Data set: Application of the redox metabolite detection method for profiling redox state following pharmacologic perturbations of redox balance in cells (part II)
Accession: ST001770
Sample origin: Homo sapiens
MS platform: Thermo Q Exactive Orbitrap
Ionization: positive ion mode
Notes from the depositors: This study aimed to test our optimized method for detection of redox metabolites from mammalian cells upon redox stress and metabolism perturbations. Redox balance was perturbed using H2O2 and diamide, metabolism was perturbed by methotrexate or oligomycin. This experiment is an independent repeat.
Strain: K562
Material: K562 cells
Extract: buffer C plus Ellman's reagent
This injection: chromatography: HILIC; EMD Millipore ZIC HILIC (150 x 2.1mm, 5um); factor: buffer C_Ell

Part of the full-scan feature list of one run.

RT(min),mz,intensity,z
4.92,721.592,8.5e4,-
4.92,84.509,7.6e4,-
4.96,156.065,4.1e5,-
4.96,491.983,2.9e5,1
4.96,90.548,2.4e5,-
4.96,444.032,2.4e5,-
4.96,90.546,1.9e5,-
4.96,218.102,1.8e5,-
4.96,381.111,1.7e5,-
4.96,440.267,1.7e5,-
4.96,302.123,1.6e5,-
4.96,475.953,1.5e5,-
4.96,447.973,1.4e5,-
4.96,830.903,1.3e5,-
4.96,335.015,1.2e5,-
4.96,184.073,1.0e5,-
4.96,532.439,9.7e4,-
4.96,300.201,9.2e4,-
4.96,460.270,8.8e4,-
4.96,790.621,8.4e4,-
4.96,120.074,8.2e4,-
4.96,90.659,7.8e4,-
4.96,380.163,7.4e4,-
4.96,663.453,5.8e4,-
4.99,144.065,4.8e5,-
4.99,345.087,3.2e5,-
4.99,139.098,2.7e5,-
4.99,395.126,2.2e5,-
4.99,163.133,2.1e5,-
4.99,440.184,2.0e5,-
4.99,174.076,1.5e5,-
4.99,488.358,1.3e5,-
4.99,200.176,1.3e5,-
4.99,141.139,1.3e5,-
4.99,339.345,1.3e5,-
4.99,418.938,1.1e5,-
4.99,192.050,9.7e4,-
4.99,418.007,8.7e4,-
4.99,198.043,8.5e4,-
4.99,434.334,5.7e4,-
5.03,182.048,4.7e5,-
5.03,263.160,1.2e5,-
5.03,312.228,8.5e4,-
5.03,365.207,5.8e4,-
5.06,201.087,2.7e5,-
5.06,818.930,2.0e5,-
5.06,148.060,1.8e5,-
5.06,382.034,1.8e5,-
5.06,474.009,1.6e5,-
5.06,161.038,1.1e5,-
5.06,290.134,1.1e5,-
5.06,139.112,5.7e4,-
5.10,426.169,1.2e5,-
5.10,158.096,1.0e5,-
5.10,365.996,5.0e4,-
5.10,191.111,4.7e4,-
5.13,836.585,1.3e5,-
5.13,120.056,8.9e4,-
5.13,127.123,6.8e4,-
5.13,183.069,6.8e4,-
5.17,178.086,3.2e5,-
5.17,188.092,2.5e5,-
5.17,330.059,1.3e5,-
5.17,340.267,1.3e5,-
5.17,217.154,7.3e4,-
5.17,149.117,6.9e4,-
5.17,358.295,6.5e4,-
5.20,262.165,6.1e5,-
5.20,137.046,1.6e5,-
5.20,285.200,1.5e5,-
5.20,198.128,1.1e5,-
5.20,98.984,8.8e4,-
5.20,474.379,7.9e4,-
5.20,560.470,7.9e4,-
5.20,294.054,7.7e4,-
5.20,444.331,7.3e4,-
5.20,170.118,5.0e4,-
5.24,148.097,4.5e5,-
5.24,138.102,3.5e5,-
5.24,427.073,2.6e5,-
5.24,172.097,1.6e5,-
5.24,809.558,1.4e5,-
5.24,195.102,9.8e4,-
5.24,567.084,9.6e4,-
5.24,854.886,9.3e4,-
5.24,383.217,8.8e4,-
5.24,139.050,8.7e4,-
5.24,447.347,8.4e4,-
5.24,432.387,7.1e4,-
5.24,155.107,5.8e4,-
5.24,128.107,5.3e4,-
5.24,112.076,5.0e4,-
5.28,244.190,1.8e5,-
5.28,114.055,1.8e5,-
5.28,120.044,1.5e5,-
5.28,183.078,1.5e5,-
5.28,509.217,1.2e5,-
5.28,120.066,1.1e5,-
5.28,273.157,9.5e4,-
5.28,204.030,9.2e4,-
5.28,150.055,7.5e4,-
5.28,500.043,7.0e4,-
5.31,630.048,1.1e6,1
5.31,126.066,4.5e5,-
5.31,762.591,4.4e5,1
5.31,136.076,4.3e5,-
5.31,782.961,4.0e5,-
5.31,852.888,3.4e5,1
5.31,134.109,3.3e5,-
5.31,146.060,3.3e5,-
5.31,301.048,2.4e5,-
5.31,747.608,2.4e5,-
5.31,122.096,2.2e5,-
5.31,161.096,2.0e5,-
5.31,83.060,1.9e5,-
5.31,421.335,1.7e5,-
5.31,217.097,1.6e5,-
5.31,208.169,1.5e5,-
5.31,185.165,1.5e5,-
5.31,94.065,1.4e5,-
5.31,839.914,1.4e5,-
5.31,512.206,1.3e5,-
5.31,251.185,1.3e5,-
5.31,227.175,1.3e5,-
5.31,228.123,1.2e5,-
5.31,163.087,1.1e5,-
5.31,526.222,9.9e4,-
5.31,172.152,9.0e4,-
5.31,178.123,8.5e4,-
5.31,791.529,8.4e4,-
5.31,92.989,7.1e4,-
5.35,370.233,1.0e6,1
5.35,132.107,1.0e6,-
5.35,104.071,8.3e5,-
5.35,202.180,8.1e5,-
5.35,134.106,7.6e5,-
5.35,788.614,7.5e5,1
5.35,786.599,7.0e5,1
5.35,258.108,6.8e5,-
5.35,111.055,6.1e5,-
5.35,245.149,5.7e5,-
5.35,313.143,4.3e5,-
5.35,195.123,4.3e5,-
5.35,186.076,4.2e5,-
5.35,249.184,4.2e5,-
5.35,132.142,3.8e5,-
5.35,132.061,3.4e5,-
5.35,227.139,3.2e5,-
5.35,425.301,3.2e5,-
5.35,271.038,3.1e5,-
5.35,194.117,2.8e5,-
5.35,166.053,2.7e5,-
5.35,231.074,2.6e5,-
5.35,146.980,2.5e5,-
5.35,132.118,2.1e5,-
5.35,560.045,2.0e5,-
5.35,237.196,1.8e5,-
5.35,236.149,1.8e5,-
5.35,138.116,1.7e5,-
5.35,469.436,1.7e5,-
5.35,132.089,1.5e5,-
5.35,227.102,1.4e5,-
5.35,252.102,1.3e5,-
5.35,208.064,1.3e5,-
5.35,174.112,1.3e5,-
5.35,462.146,1.2e5,-
5.35,517.421,1.2e5,-
5.35,707.540,1.1e5,-
5.35,147.092,1.1e5,-
5.35,159.117,1.1e5,-
5.35,560.415,1.1e5,-
5.35,600.002,1.1e5,-
5.35,514.312,1.1e5,-
5.35,193.133,9.9e4,-
5.38,136.062,9.7e5,1
5.38,221.092,9.1e5,-
5.38,92.110,7.3e5,-
5.38,133.099,6.2e5,-
5.38,132.109,5.1e5,-
5.38,132.094,4.8e5,-
5.38,838.912,3.7e5,-
5.38,129.066,3.5e5,-
5.38,184.181,3.4e5,-
5.38,332.331,3.2e5,-
5.38,251.000,3.0e5,-
5.38,228.195,3.0e5,-
5.38,386.989,2.9e5,-
5.38,111.092,2.6e5,-
5.38,187.108,2.5e5,-
5.38,243.170,1.9e5,-
5.38,252.997,1.8e5,-
5.38,805.945,1.7e5,-
5.38,814.630,1.6e5,1
5.38,242.113,1.6e5,-
5.38,554.335,1.6e5,-
5.38,718.573,1.6e5,-
5.38,138.122,1.5e5,-
5.38,86.118,1.5e5,-
5.38,783.963,1.4e5,-
5.38,167.154,1.3e5,-
5.38,123.092,1.3e5,-
5.38,234.185,1.3e5,-
5.38,86.075,1.2e5,-
5.38,191.111,1.1e5,-
5.38,922.623,1.1e5,-
5.38,145.170,1.1e5,-
5.38,820.915,9.5e4,-
5.38,257.149,9.3e4,-
5.38,149.060,9.2e4,-
5.38,534.400,9.1e4,-
5.38,173.128,8.1e4,-
5.38,772.620,7.5e4,-
5.38,460.100,6.2e4,-
5.42,86.099,4.2e5,-
5.42,157.133,3.0e5,-
5.42,132.111,3.0e5,-
5.42,279.159,2.8e5,-
5.42,733.556,2.8e5,-
5.42,239.148,2.6e5,-
5.42,87.093,2.1e5,-
5.42,632.044,1.8e5,-
5.42,391.284,1.6e5,-
5.42,148.060,1.5e5,-
5.42,576.410,1.5e5,-
5.42,179.107,1.4e5,-
5.42,235.169,1.4e5,-
5.42,772.969,1.2e5,-
5.42,142.086,1.2e5,-
5.42,86.101,1.1e5,-
5.42,444.270,1.0e5,-
5.42,172.060,8.2e4,-
5.42,252.123,7.5e4,-
5.42,116.107,7.2e4,-
5.45,804.942,4.2e5,-
5.45,269.124,1.7e5,-
5.45,205.118,1.6e5,-
5.45,235.080,1.0e5,-
5.45,854.885,9.2e4,-
5.45,182.165,7.7e4,-
5.49,259.103,9.5e5,-
5.49,121.072,2.8e5,-
5.49,204.106,1.6e5,-
5.49,298.096,1.5e5,-
5.52,228.098,1.0e6,1
5.52,139.123,5.4e5,-
5.52,113.107,4.1e5,-
5.52,173.092,4.0e5,-
5.52,85.028,2.9e5,-
5.52,428.275,2.2e5,-
5.52,448.363,1.9e5,-
5.52,320.134,1.5e5,-
5.52,227.086,1.2e5,-
5.52,383.399,1.0e5,-
5.52,440.267,9.7e4,-
5.52,806.941,9.3e4,-
5.52,526.431,7.2e4,-
5.52,256.175,5.9e4,-
5.52,859.898,5.7e4,-
5.52,151.112,5.4e4,-
5.52,250.188,5.4e4,-
5.52,477.152,5.3e4,-
5.56,284.196,9.5e5,-
5.56,204.113,9.1e5,-
5.56,339.264,7.5e5,1
5.56,266.088,6.2e5,1
5.56,76.076,3.3e5,-
5.56,216.098,2.7e5,-
5.56,155.081,2.5e5,-
5.56,836.585,1.8e5,1
5.56,159.149,1.5e5,-
5.56,560.471,1.1e5,-
5.56,850.565,9.4e4,-
5.56,304.248,9.3e4,-
5.56,144.138,8.3e4,-
5.56,460.269,8.2e4,-
5.56,447.347,7.6e4,-
5.56,265.179,7.4e4,-
5.56,364.136,7.4e4,-
5.56,289.248,6.2e4,-
5.56,164.071,6.1e4,-
5.56,158.165,5.9e4,-
5.56,332.005,5.6e4,-
5.60,85.028,4.1e5,-
5.60,100.112,1.5e5,-
5.60,225.196,5.7e4,-
5.60,690.214,5.7e4,-
5.60,120.065,5.5e4,-
5.63,202.119,4.3e5,-
5.63,285.200,1.3e5,-
5.63,710.199,1.3e5,-
5.63,312.111,1.1e5,-
5.63,300.201,8.7e4,-
5.63,228.123,7.2e4,-
5.67,145.049,6.8e5,-
5.67,284.098,5.8e5,1
5.67,300.120,3.3e5,-
5.67,532.384,1.5e5,-
5.67,358.233,1.4e5,-
5.67,177.113,1.3e5,-
5.67,192.050,8.8e4,-
5.67,774.633,8.6e4,-
5.67,782.565,8.4e4,-
5.67,815.634,6.6e4,-
5.70,112.050,1.0e6,-
5.70,194.084,7.2e5,-
5.70,116.071,5.2e5,-
5.70,160.097,3.3e5,-
5.70,210.196,2.2e5,-
5.70,84.044,2.1e5,-
5.70,177.058,1.9e5,-
5.70,201.123,1.5e5,-
5.70,176.092,1.5e5,-
5.70,205.086,1.4e5,-
5.70,350.182,1.2e5,-
5.70,168.090,1.0e5,-
5.70,538.163,6.6e4,-
5.70,324.216,5.5e4,-
5.70,117.091,4.6e4,-
5.74,408.971,2.8e5,-
5.74,858.895,2.3e5,-
5.74,184.058,1.8e5,-
5.74,554.335,1.7e5,-
5.74,360.362,1.5e5,-
5.74,809.558,1.3e5,-
5.74,222.087,1.1e5,-
5.74,84.081,1.0e5,-
5.74,664.461,9.1e4,-
5.74,219.195,8.4e4,-
5.74,300.169,8.1e4,-
5.74,488.358,8.1e4,-
5.74,434.334,7.9e4,-
5.74,244.117,7.8e4,-
5.74,89.060,7.0e4,-
5.74,509.217,7.0e4,-
5.78,132.107,1.1e6,-
5.78,133.099,6.4e5,-
5.78,118.081,5.8e5,-
5.78,132.110,3.7e5,-
5.78,226.180,2.9e5,-
5.78,330.008,1.9e5,-
5.78,115.075,1.8e5,-
5.78,252.102,1.6e5,-
5.78,191.164,1.6e5,-
5.78,517.421,1.5e5,-
5.78,151.096,1.3e5,-
5.78,399.250,1.1e5,-
5.78,444.270,1.1e5,-
5.78,458.102,9.5e4,-
5.78,132.310,8.8e4,-
5.78,282.221,8.1e4,-
5.78,772.619,7.7e4,-
5.78,84.508,7.5e4,-
5.78,167.107,7.3e4,-
5.81,440.943,1.1e6,-
5.81,92.110,9.0e5,-
5.81,86.098,4.9e5,-
5.81,425.300,4.0e5,1
5.81,176.066,3.7e5,-
5.81,86.100,3.6e5,-
5.81,263.076,2.2e5,-
5.81,416.260,1.9e5,-
5.81,321.201,1.9e5,-
5.81,594.019,1.8e5,-
5.81,269.088,1.7e5,-
5.81,236.124,1.7e5,-
5.81,342.169,1.6e5,-
5.81,652.030,1.5e5,-
5.81,319.115,1.2e5,-
5.81,86.076,1.2e5,-
5.81,790.620,9.3e4,-
5.81,314.146,7.5e4,-
5.85,118.092,5.9e5,-
5.85,137.046,5.0e5,-
5.85,189.087,2.2e5,-
5.85,432.237,1.9e5,-
5.85,118.071,1.8e5,-
5.85,328.011,1.8e5,-
5.85,366.186,1.7e5,-
5.85,136.022,1.5e5,-
5.85,469.436,1.1e5,-
5.85,158.118,7.0e4,-
5.88,119.083,9.3e5,-
5.88,441.946,1.6e5,-
5.88,257.147,1.5e5,-
5.88,332.145,6.3e4,-
5.92,118.052,4.2e5,-
5.92,118.098,1.8e5,-
5.92,118.077,1.5e5,-
5.92,257.074,1.5e5,-
5.92,836.585,1.4e5,-
5.92,291.069,1.3e5,-
5.92,620.435,1.2e5,-
5.92,118.074,1.1e5,-
5.92,630.953,8.8e4,-
5.92,261.242,8.3e4,-
5.92,144.138,7.7e4,-
5.92,209.154,7.1e4,-
5.95,258.108,3.6e5,-
5.95,288.191,3.0e5,-
5.95,118.094,2.2e5,-
